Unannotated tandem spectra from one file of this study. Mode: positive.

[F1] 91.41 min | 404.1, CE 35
387.1 <100> 281.2 <1>

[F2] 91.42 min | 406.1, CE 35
388.1 <100> 346.2 <16> 231.0 <8> 287.0 <8> 349.3 <7> 286.0 <4> 345.1 <1> 348.5 <1>

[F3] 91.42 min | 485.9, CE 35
425.1 <100> 366.0 <37> 467.3 <34> 198.0 <21> 260.1 <21> 441.9 <18> 442.8 <17> 412.2 <16> 468.1 <15> 485.7 <14> 320.0 <14> 457.2 <13> 234.0 <12> 365.0 <12> 289.9 <10> 430.4 <9> 439.9 <9> 200.0 <9> 416.8 <8> 184.9 <7> 443.6 <7> 469.9 <6> 270.4 <6> 191.3 <6> 426.2 <6> 429.5 <6> 245.9 <6> 318.8 <6> 209.3 <5> 275.4 <5> 337.5 <5> 216.6 <5> 371.5 <4> 341.1 <4> 338.3 <4> 415.6 <4>

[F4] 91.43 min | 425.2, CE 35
407.1 <100> 289.2 <92> 381.8 <31> 425.2 <27> 399.7 <24> 365.1 <21> 352.3 <12> 305.1 <12> 364.0 <10> 361.0 <10> 350.3 <10> 408.3 <10> 373.6 <8> 398.4 <8> 334.3 <7> 359.1 <7> 152.9 <7> 249.2 <7> 402.3 <6> 363.2 <6> 385.4 <6> 335.2 <6> 380.3 <6> 381.0 <5> 317.6 <5> 409.2 <5> 299.0 <4> 397.0 <4> 353.9 <4> 336.2 <4> 337.1 <4> 355.1 <4> 372.1 <4> 384.5 <4> 236.9 <4> 256.0 <4>

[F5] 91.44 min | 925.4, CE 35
802.2 <100> 688.3 <96> 804.7 <91> 460.3 <66> 695.4 <65> 908.0 <58> 689.7 <45> 740.6 <39> 859.4 <37> 752.4 <36> 852.5 <35> 586.6 <35> 734.9 <34> 847.1 <33> 817.6 <29> 836.4 <29> 698.2 <28> 357.7 <25> 862.9 <25> 747.1 <25> 832.4 <24> 905.2 <23> 354.1 <22> 508.4 <22> 345.3 <22> 485.3 <21> 468.2 <20> 855.2 <18> 838.2 <18> 694.3 <17> 693.7 <17> 864.4 <17> 670.7 <16> 663.4 <16> 813.9 <16> 541.3 <15>

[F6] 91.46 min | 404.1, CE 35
387.2 <100> 281.1 <1>

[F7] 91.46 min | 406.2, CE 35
346.2 <100> 389.1 <81> 388.1 <34> 287.0 <23> 231.0 <21> 286.1 <21> 349.1 <19> 387.4 <9> 288.0 <8> 232.0 <7> 396.9 <7> 350.3 <5> 331.5 <4> 348.3 <4> 315.9 <4> 365.0 <3> 317.1 <3> 362.2 <2> 332.2 <2> 383.0 <2> 273.8 <2> 361.3 <2> 340.3 <2> 247.0 <2> 382.2 <2> 292.3 <1> 364.2 <1> 333.7 <1> 279.3 <1> 336.8 <1> 385.7 <1> 379.2 <1> 381.0 <1> 334.7 <1> 378.1 <1> 235.0 <1>

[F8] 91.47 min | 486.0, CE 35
366.0 <100> 425.3 <96> 468.3 <43> 442.4 <42> 467.3 <38> 260.0 <37> 192.0 <35> 320.3 <34> 457.4 <30> 234.1 <29> 411.6 <24> 412.4 <24> 319.6 <23> 197.9 <21> 430.2 <21> 246.0 <20> 300.2 <18> 290.0 <18> 443.2 <17> 441.0 <15> 485.7 <15> 469.3 <14> 424.7 <12> 471.0 <12> 429.5 <12> 226.8 <11> 315.3 <11> 402.5 <11> 276.0 <11> 378.5 <10> 188.0 <9> 370.5 <9> 440.2 <8> 306.0 <8> 479.9 <8> 200.0 <8>

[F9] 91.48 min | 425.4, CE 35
289.0 <100> 407.4 <83> 334.8 <21> 382.0 <20> 270.9 <17> 350.4 <16> 409.9 <16> 399.2 <15> 363.3 <14> 381.2 <13> 267.2 <13> 408.3 <13> 425.4 <12> 337.2 <11> 290.0 <11> 401.9 <11> 406.3 <11> 364.5 <10> 393.6 <10> 415.9 <10> 320.8 <10> 367.4 <10> 317.3 <10> 368.8 <9> 416.7 <8> 366.4 <7> 365.4 <7> 310.1 <7> 351.3 <7> 281.1 <7> 304.7 <7> 341.1 <7> 352.2 <7> 338.4 <6> 278.5 <6> 249.2 <6>

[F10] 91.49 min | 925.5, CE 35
764.3 <100> 862.9 <92> 688.5 <81> 914.0 <70> 909.9 <63> 843.9 <55> 797.3 <55> 770.7 <42> 555.3 <41> 808.9 <40> 683.7 <39> 802.6 <38> 786.6 <33> 853.5 <32> 795.5 <32> 804.9 <32> 460.5 <31> 745.6 <31> 747.9 <30> 766.8 <28> 859.5 <27> 601.0 <25> 695.5 <23> 860.6 <21> 689.8 <20> 481.6 <20> 709.6 <19> 696.3 <18> 863.6 <17> 814.3 <17> 922.2 <17> 911.5 <17> 395.9 <16> 485.4 <16> 765.4 <15> 576.4 <14>

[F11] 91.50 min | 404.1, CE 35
387.2 <100> 281.2 <2>

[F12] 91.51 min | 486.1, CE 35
366.0 <100> 260.1 <60> 468.2 <50> 467.4 <49> 425.2 <48> 234.1 <47> 319.9 <42> 430.1 <38> 457.4 <33> 412.2 <27> 192.0 <25> 198.2 <25> 200.0 <23> 300.2 <21> 246.0 <20> 247.9 <18> 441.9 <17> 277.8 <15> 410.0 <15> 318.0 <15> 276.0 <15> 271.8 <14> 315.6 <14> 426.3 <12> 442.6 <12> 338.0 <12> 290.0 <12> 296.4 <12> 471.2 <11> 344.2 <11> 486.0 <10> 469.3 <9> 168.0 <9> 413.7 <9> 451.7 <8> 444.0 <7>

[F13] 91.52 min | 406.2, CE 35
346.2 <100> 389.2 <96> 388.3 <40> 286.1 <27> 230.8 <20> 287.0 <15> 349.3 <14> 232.0 <11> 288.1 <11> 350.0 <7> 397.0 <5> 348.5 <4> 315.9 <4> 334.4 <4> 317.0 <4> 362.0 <3> 365.1 <3> 382.9 <2> 387.2 <2> 332.1 <2> 405.9 <2> 364.2 <2> 333.1 <2> 391.5 <2> 290.3 <2> 396.2 <2> 385.5 <2> 236.2 <2> 363.3 <2> 347.6 <2> 318.3 <2> 377.3 <2> 341.8 <1> 174.9 <1> 331.3 <1> 258.0 <1>

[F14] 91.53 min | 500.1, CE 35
372.9 <100> 440.2 <32> 380.0 <22> 481.4 <17> 475.7 <15> 439.5 <10> 458.3 <8> 482.3 <7> 393.9 <6> 424.1 <6> 457.5 <5> 471.8 <5> 499.9 <4> 363.4 <4> 485.2 <4> 318.2 <4> 441.7 <4> 476.3 <4> 376.6 <4> 414.0 <4> 427.8 <3> 459.1 <3> 454.9 <3> 492.3 <3> 320.0 <3> 251.9 <3> 410.2 <3> 436.3 <3> 386.4 <3> 373.7 <3> 430.4 <3> 300.1 <3> 347.4 <2> 332.5 <2> 490.0 <2> 418.4 <2>

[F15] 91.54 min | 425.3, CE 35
407.2 <100> 289.2 <81> 381.9 <29> 334.8 <17> 364.5 <17> 406.2 <16> 399.6 <15> 381.0 <12> 423.1 <10> 398.3 <9> 271.1 <9> 305.0 <9> 425.0 <9> 320.9 <8> 298.8 <7> 367.2 <7> 351.4 <7> 384.1 <6> 396.7 <6> 369.7 <6> 266.0 <6> 280.7 <6> 267.2 <5> 309.4 <5> 414.1 <5> 350.2 <5> 278.0 <5> 352.4 <5> 263.1 <5> 261.2 <5> 224.9 <4> 422.3 <4> 362.0 <4> 409.9 <4> 382.8 <4> 307.0 <4>

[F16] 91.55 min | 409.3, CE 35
289.0 <100> 391.2 <11> 290.1 <11> 349.1 <8> 318.9 <7> 385.8 <5> 348.2 <5> 294.2 <4> 390.4 <4> 367.8 <3> 392.2 <3> 229.0 <3> 366.8 <3> 365.5 <2> 351.1 <2> 334.1 <2> 259.2 <2> 245.0 <2> 352.2 <2> 334.7 <2> 357.7 <1> 263.2 <1> 279.9 <1> 291.1 <1> 145.0 <1> 394.0 <1> 399.6 <1> 350.2 <1> 322.2 <1> 395.6 <1> 346.4 <1> 168.9 <1> 293.1 <1> 337.8 <1> 260.8 <1> 389.3 <1>

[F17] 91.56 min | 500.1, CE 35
372.9 <100> 440.1 <51> 380.0 <24> 481.5 <16> 458.2 <12> 476.2 <6> 350.0 <6> 424.2 <6> 475.6 <5> 482.4 <4> 499.8 <4> 356.2 <3> 437.4 <3> 394.1 <3> 484.2 <3> 334.0 <3> 490.8 <3> 360.2 <3> 409.9 <2> 485.1 <2> 426.0 <2> 392.3 <2> 457.2 <2> 494.3 <2> 407.7 <2> 488.2 <2> 296.2 <2> 337.5 <2> 480.5 <2> 471.9 <2> 428.3 <2> 317.8 <2> 393.3 <2> 277.5 <2> 259.9 <2> 442.6 <2>

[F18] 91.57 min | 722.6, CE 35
616.0 <100> 704.4 <39> 706.9 <31> 713.0 <23> 629.3 <22> 679.5 <20> 677.5 <17> 468.3 <16> 485.3 <16> 705.3 <16> 703.5 <14> 575.4 <12> 708.8 <12> 601.9 <12> 630.2 <12> 580.3 <12> 641.8 <11> 634.3 <10> 709.6 <10> 653.2 <10> 467.3 <10> 295.1 <9> 707.8 <9> 660.6 <9> 659.1 <8> 654.1 <8> 325.2 <8> 714.4 <8> 710.4 <7> 665.4 <7> 663.4 <7> 353.3 <7> 599.8 <7> 450.2 <7> 657.6 <7> 656.9 <6>

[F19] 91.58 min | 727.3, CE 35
711.7 <100> 708.5 <99> 715.0 <55> 634.0 <47> 709.5 <46> 710.9 <40> 660.5 <36> 684.0 <34> 716.0 <30> 606.4 <28> 682.6 <28> 713.2 <24> 575.5 <24> 666.1 <22> 474.5 <20> 707.3 <18> 563.9 <16> 684.8 <16> 574.1 <16> 651.5 <16> 406.1 <15> 664.4 <14> 428.8 <13> 607.3 <13> 557.3 <13> 486.4 <13> 339.4 <13> 472.4 <12> 609.4 <12> 643.2 <12> 696.4 <12> 610.5 <12> 587.7 <12> 616.9 <11> 637.1 <11> 614.2 <11>

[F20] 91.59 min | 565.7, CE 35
377.4 <100> 547.3 <99> 548.6 <73> 444.9 <59> 556.3 <56> 553.1 <48> 405.2 <44> 428.5 <44> 550.5 <44> 447.2 <43> 429.4 <40> 551.9 <38> 491.2 <37> 443.3 <36> 554.3 <34> 524.9 <32> 523.2 <30> 371.5 <29> 394.5 <28> 473.9 <24> 419.1 <23> 497.1 <23> 471.7 <22> 369.7 <20> 373.4 <20> 566.1 <20> 323.3 <19> 321.2 <19> 263.1 <18> 476.8 <18> 490.3 <17> 412.1 <17> 459.2 <17> 296.6 <16> 509.4 <16> 408.9 <16>

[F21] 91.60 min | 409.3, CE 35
289.1 <100> 349.1 <10> 391.2 <8> 390.4 <6> 318.9 <5> 348.0 <5> 294.3 <4> 229.1 <4> 290.2 <3> 368.0 <3> 385.9 <3> 288.1 <3> 385.1 <2> 366.0 <2> 245.1 <2> 334.0 <2> 276.0 <2> 367.1 <2> 365.0 <2> 352.1 <2> 293.6 <2> 321.2 <1> 364.2 <1> 334.9 <1> 292.2 <1> 336.0 <1> 392.4 <1> 350.2 <1> 351.2 <1> 260.1 <1> 323.1 <1> 399.4 <1> 280.0 <1> 217.0 <1> 144.8 <1> 277.2 <1>

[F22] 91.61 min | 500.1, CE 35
372.9 <100> 440.2 <38> 380.1 <31> 476.0 <18> 458.1 <15> 439.6 <15> 481.4 <13> 482.2 <8> 424.1 <8> 409.9 <6> 293.6 <5> 441.7 <5> 379.5 <4> 368.6 <4> 355.8 <4> 443.0 <4> 367.7 <3> 471.9 <3> 426.0 <3> 428.1 <3> 491.1 <3> 408.3 <3> 394.1 <3> 349.7 <3> 457.0 <3> 320.0 <3> 385.3 <3> 326.2 <3> 427.0 <3> 306.3 <2> 358.4 <2> 382.6 <2> 416.2 <2> 373.9 <2> 492.1 <2> 386.1 <2>

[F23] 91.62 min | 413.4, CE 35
395.2 <100> 368.7 <44> 323.0 <41> 413.0 <34> 396.2 <30> 357.9 <30> 301.3 <26> 352.6 <24> 386.7 <19> 339.9 <16> 413.7 <16> 349.3 <16> 342.2 <15> 385.0 <15> 370.1 <13> 371.0 <13> 325.0 <13> 286.0 <12> 294.7 <12> 338.9 <11> 402.2 <11> 330.1 <10> 369.4 <9> 340.6 <9> 371.9 <9> 375.8 <9> 397.0 <8> 327.2 <8> 354.7 <8> 403.7 <8> 239.0 <8> 337.0 <8> 398.2 <8> 367.5 <8> 345.2 <8> 353.6 <8>

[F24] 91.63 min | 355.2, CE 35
284.9 <100> 267.0 <23> 354.9 <21> 310.9 <12> 337.0 <10> 339.3 <10> 268.7 <10> 328.4 <8> 344.8 <7> 332.0 <6> 235.2 <6> 295.1 <5> 278.8 <5> 331.3 <4> 342.5 <4> 326.9 <4> 282.8 <4> 299.1 <4> 343.6 <4> 314.0 <4> 294.0 <3> 264.6 <3> 329.4 <3> 351.6 <3> 353.2 <3> 300.9 <3> 118.7 <3> 314.9 <3> 352.3 <3> 308.5 <3> 206.7 <3> 297.3 <3> 321.2 <2> 346.3 <2> 312.9 <2> 300.0 <2>

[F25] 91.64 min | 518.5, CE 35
462.0 <100> 458.1 <43> 475.9 <20> 312.0 <9> 428.1 <5> 402.1 <4> 500.4 <4> 444.2 <4> 474.5 <4> 398.1 <3> 443.5 <2> 502.4 <2> 456.1 <2> 410.3 <2> 419.7 <2> 445.3 <2> 501.3 <2> 503.2 <1> 442.3 <1> 400.2 <1> 313.0 <1> 440.0 <1> 473.5 <1> 509.6 <1> 491.5 <1>

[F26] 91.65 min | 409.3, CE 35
289.2 <100> 391.2 <11> 318.8 <7> 290.1 <7> 349.3 <6> 348.4 <6> 294.2 <6> 390.3 <5> 288.0 <4> 385.7 <4> 368.1 <3> 244.9 <3> 351.2 <3> 366.1 <3> 279.9 <3> 291.2 <3> 352.1 <2> 334.2 <2> 350.4 <2> 229.0 <2> 335.0 <2> 367.1 <2> 145.0 <2> 400.0 <2> 399.2 <2> 168.9 <2> 401.3 <2> 217.1 <2> 365.3 <1> 392.8 <1> 394.2 <1> 320.7 <1> 364.5 <1> 293.4 <1> 353.1 <1> 251.4 <1>

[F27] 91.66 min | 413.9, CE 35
395.3 <100> 353.5 <71> 396.2 <32> 301.3 <25> 369.2 <17> 371.1 <17> 340.1 <15> 357.6 <15> 219.1 <13> 293.3 <13> 337.6 <13> 341.9 <12> 349.2 <12> 372.0 <12> 399.4 <12> 386.0 <12> 390.0 <11> 387.0 <10> 389.2 <10> 339.1 <10> 375.5 <9> 270.2 <9> 370.1 <9> 352.5 <9> 331.2 <9> 350.1 <7> 354.1 <7> 326.3 <7> 404.0 <6> 404.7 <6> 322.2 <5> 211.1 <5> 253.4 <5> 309.1 <5> 355.3 <5> 196.2 <5>

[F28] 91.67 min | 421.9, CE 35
331.8 <100> 403.3 <71> 256.9 <56> 361.0 <49> 404.3 <49> 412.9 <46> 349.6 <38> 159.9 <37> 385.4 <37> 422.1 <36> 329.1 <30> 380.0 <28> 200.9 <24> 182.8 <24> 362.3 <23> 410.5 <23> 229.0 <23> 361.6 <23> 366.2 <23> 397.6 <22> 377.2 <21> 412.3 <20> 398.8 <17> 239.2 <17> 378.0 <16> 357.2 <16> 348.7 <15> 345.2 <15> 347.7 <15> 301.7 <15> 365.1 <15> 154.9 <14> 317.9 <14> 330.0 <13> 363.1 <13> 303.5 <13>

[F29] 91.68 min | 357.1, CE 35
287.0 <100> 301.0 <74> 339.2 <53> 316.0 <53> 268.9 <46> 328.9 <38> 301.9 <29> 335.0 <28> 313.2 <28> 316.9 <27> 285.2 <26> 339.9 <25> 334.0 <25> 243.0 <23> 283.4 <20> 210.8 <20> 314.9 <20> 330.0 <20> 298.4 <18> 345.5 <18> 292.1 <18> 319.0 <17> 342.9 <17> 314.2 <17> 312.5 <15> 349.6 <15> 311.2 <15> 336.7 <14> 266.6 <14> 354.2 <14> 198.9 <14> 293.1 <13> 277.1 <13> 237.1 <13> 318.3 <13> 352.1 <13>

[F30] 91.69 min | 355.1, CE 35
284.9 <100> 267.0 <24> 337.1 <12> 294.9 <9> 313.8 <7> 331.8 <7> 268.8 <7> 311.0 <6> 295.8 <5> 339.2 <4> 327.0 <4> 311.9 <4> 351.8 <3> 344.9 <3> 235.1 <3> 215.0 <3> 281.2 <3> 340.4 <3> 297.1 <2> 343.3 <2> 338.4 <2> 298.9 <2> 283.0 <2> 320.7 <2> 345.8 <2> 300.3 <2> 297.9 <2> 302.2 <2> 282.0 <2> 329.9 <2> 303.7 <1> 232.8 <1> 329.0 <1> 328.0 <1> 346.5 <1> 211.0 <1>

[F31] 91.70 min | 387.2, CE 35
281.2 <100> 263.0 <52> 127.0 <36> 265.0 <35> 118.9 <21> 245.0 <21> 233.0 <20> 369.3 <14> 144.9 <10> 136.9 <9> 202.9 <7> 223.1 <4> 377.8 <4> 368.7 <3> 344.0 <3> 214.5 <3> 184.9 <3> 251.1 <2> 221.2 <2> 327.2 <2> 312.5 <2> 172.8 <2> 328.4 <2> 129.1 <2> 360.1 <1> 297.1 <1> 314.2 <1> 316.9 <1> 323.5 <1> 303.2 <1> 250.2 <1> 329.4 <1>

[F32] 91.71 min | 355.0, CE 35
285.0 <100> 267.1 <22> 354.9 <15> 331.9 <12> 337.0 <12> 344.8 <6> 295.1 <5> 310.8 <5> 327.0 <5> 313.9 <5> 309.8 <5> 269.0 <4> 328.2 <4> 299.0 <4> 331.0 <3> 329.0 <3> 339.0 <3> 303.4 <3> 342.8 <3> 312.8 <3> 312.1 <3> 300.9 <3> 272.1 <2> 281.1 <2> 292.9 <2> 235.0 <2> 326.3 <2> 352.5 <2> 242.0 <2> 266.3 <2> 261.6 <2> 271.1 <2> 163.0 <2> 282.4 <1> 279.0 <1> 297.1 <1>

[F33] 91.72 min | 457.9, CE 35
372.0 <100> 401.9 <77> 323.2 <73> 309.2 <72> 340.1 <61> 439.3 <56> 440.3 <46> 357.9 <44> 269.9 <37> 345.9 <34> 375.3 <31> 413.2 <27> 307.1 <24> 376.2 <20> 353.9 <19> 397.5 <19> 391.4 <18> 458.3 <18> 329.1 <18> 341.9 <17> 370.2 <17> 300.2 <17> 414.1 <15> 342.9 <15> 351.3 <14> 449.5 <13> 346.9 <12> 341.2 <12> 281.2 <12> 390.5 <12> 419.7 <11> 243.1 <11> 386.0 <11> 393.2 <11> 387.4 <11> 310.2 <11>

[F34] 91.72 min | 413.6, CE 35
395.2 <100> 301.1 <33> 353.1 <30> 389.8 <24> 368.8 <21> 340.1 <17> 404.2 <16> 372.1 <15> 338.9 <15> 370.6 <15> 369.6 <14> 396.2 <14> 349.2 <13> 385.3 <13> 358.0 <13> 295.1 <12> 386.4 <12> 342.3 <9> 341.1 <8> 337.1 <8> 292.9 <8> 351.0 <8> 355.1 <7> 356.5 <7> 323.3 <7> 328.4 <7> 368.1 <7> 272.2 <6> 401.5 <6> 345.0 <6> 357.3 <6> 277.1 <6> 189.0 <5> 286.0 <5> 294.0 <5> 359.6 <5>

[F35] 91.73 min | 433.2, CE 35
388.3 <100> 415.4 <49> 320.8 <42> 419.1 <42> 389.8 <38> 373.0 <38> 433.0 <35> 416.4 <33> 366.4 <26> 380.6 <22> 361.1 <22> 421.6 <21> 424.1 <20> 404.4 <20> 272.8 <19> 319.0 <19> 309.3 <17> 363.1 <16> 372.2 <15> 295.1 <15> 315.0 <15> 425.6 <15> 355.2 <15> 376.2 <14> 342.8 <14> 345.2 <13> 368.0 <12> 261.3 <12> 313.1 <12> 359.5 <12> 360.3 <12> 287.1 <11> 374.4 <10> 267.4 <10> 392.0 <10> 316.8 <9>

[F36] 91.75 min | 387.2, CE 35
281.1 <100> 263.1 <52> 126.8 <36> 265.0 <29> 119.0 <23> 245.1 <16> 144.8 <14> 233.1 <12> 369.2 <10> 136.9 <8> 202.8 <8> 368.2 <5> 223.1 <5> 232.5 <4> 387.1 <3> 331.1 <3> 221.1 <3> 326.0 <2> 215.0 <2> 327.1 <2> 370.1 <2> 377.8 <2> 316.9 <2> 259.2 <2> 214.2 <2> 172.5 <2> 344.1 <2> 157.0 <1> 197.2 <1> 314.3 <1> 324.0 <1> 363.9 <1> 312.5 <1> 346.0 <1> 271.0 <1> 299.0 <1>

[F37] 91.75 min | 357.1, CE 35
287.0 <100> 339.1 <73> 356.9 <61> 347.7 <59> 333.8 <57> 329.1 <53> 283.2 <45> 300.8 <44> 286.0 <43> 330.1 <40> 269.0 <39> 331.4 <38> 312.4 <34> 313.3 <34> 296.3 <33> 316.0 <32> 297.8 <23> 285.2 <21> 345.2 <21> 316.8 <20> 319.1 <19> 287.9 <19> 351.9 <18> 244.7 <17> 267.1 <17> 334.8 <16> 314.5 <15> 304.0 <15> 297.1 <14> 185.5 <14> 346.8 <14> 310.6 <14> 341.3 <14> 248.2 <13> 343.2 <13> 293.0 <13>

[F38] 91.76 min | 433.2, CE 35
388.2 <100> 415.2 <28> 373.0 <15> 433.0 <11> 416.4 <11> 370.1 <9> 360.9 <9> 362.8 <8> 419.4 <8> 321.1 <8> 389.5 <6> 409.8 <6> 410.9 <6> 358.8 <6> 306.0 <6> 418.3 <6> 270.0 <6> 373.9 <6> 282.0 <5> 407.5 <5> 281.2 <5> 264.9 <5> 367.0 <5> 266.7 <4> 344.0 <4> 395.1 <4> 392.0 <4> 425.6 <4> 371.2 <4> 404.3 <4> 366.2 <4> 346.9 <4> 390.2 <4> 354.2 <4> 401.4 <4> 209.0 <3>

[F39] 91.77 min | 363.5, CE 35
318.7 <100> 345.1 <91> 319.9 <86> 335.8 <64> 346.1 <59> 348.5 <56> 363.8 <43> 286.1 <31> 292.2 <30> 323.7 <30> 286.9 <27> 289.9 <24> 306.0 <24> 288.7 <23> 243.1 <23> 325.9 <22> 337.8 <22> 302.3 <18> 357.6 <18> 274.9 <17> 293.2 <16> 304.2 <16> 340.8 <16> 257.1 <14> 336.7 <14> 352.8 <14> 269.9 <14> 175.0 <14> 322.1 <14> 297.0 <12> 353.5 <12> 307.3 <12> 349.4 <12> 296.2 <12> 228.0 <11> 279.7 <11>

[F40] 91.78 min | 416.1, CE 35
397.2 <100> 355.2 <80> 227.1 <63> 398.2 <22> 118.9 <21> 295.1 <21> 344.9 <17> 327.2 <14> 415.8 <13> 392.9 <10> 372.5 <8> 371.6 <7> 171.0 <7> 345.6 <6> 245.2 <5> 341.8 <5> 406.4 <5> 327.8 <5> 270.1 <5> 133.0 <4> 277.0 <4> 288.7 <4> 275.2 <4> 344.3 <4> 343.0 <4> 374.5 <4> 357.1 <4> 356.3 <3> 258.4 <3> 399.3 <3> 227.9 <3> 408.0 <3> 302.7 <3> 212.9 <3> 279.3 <3> 189.0 <3>
